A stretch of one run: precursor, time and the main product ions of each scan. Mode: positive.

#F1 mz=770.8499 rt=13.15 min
90.976=47,158.963=28,226.950=100,227.952=23,294.934=20,362.924=46,430.915=41,729.480=16,730.493=25,768.495=20

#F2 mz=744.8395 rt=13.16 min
117.089=53,200.950=67,226.950=63,288.194=49,371.208=51,385.273=53,410.847=56,447.281=52,601.520=55,703.457=100

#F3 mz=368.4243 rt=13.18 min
162.049=8,184.887=16,185.885=10,187.096=16,189.798=9,283.157=8,324.324=17,325.322=10,366.360=9,368.426=100

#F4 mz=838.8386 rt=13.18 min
226.953=63,242.930=13,362.925=43,363.930=12,430.913=100,498.899=31,566.888=35,634.874=15,768.491=16,769.506=14

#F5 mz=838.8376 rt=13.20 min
158.965=24,226.951=100,294.938=28,362.929=73,430.911=93,431.916=19,498.892=41,768.498=27,769.485=17,770.505=27

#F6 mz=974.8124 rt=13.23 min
226.951=100,252.273=13,264.266=13,294.938=19,362.926=26,430.914=61,498.900=38,566.893=19,702.872=13,768.485=16

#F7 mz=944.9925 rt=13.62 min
241.164=40,260.960=44,545.851=38,655.384=54,670.756=41,745.526=61,763.150=49,768.486=39,817.485=55,944.993=100

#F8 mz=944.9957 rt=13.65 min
440.196=31,571.533=34,692.476=34,710.233=28,750.190=33,761.926=31,770.058=32,786.729=31,809.762=31,944.992=100

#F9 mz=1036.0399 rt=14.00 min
115.046=9,354.883=12,516.856=7,741.471=11,781.635=8,793.384=8,860.692=10,943.989=100,945.001=21,946.005=13

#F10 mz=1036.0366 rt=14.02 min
115.034=25,131.001=10,506.027=12,526.510=10,658.395=9,671.868=11,891.934=9,925.321=11,943.995=100,944.988=34

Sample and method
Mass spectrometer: maXis
Study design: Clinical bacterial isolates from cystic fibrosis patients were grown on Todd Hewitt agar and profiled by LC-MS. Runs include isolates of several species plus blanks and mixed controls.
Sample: run type: blank
Data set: CF Strains Todd Hewitt Agar
Tags: Cystic fibrosis, bacterial isolates
Repository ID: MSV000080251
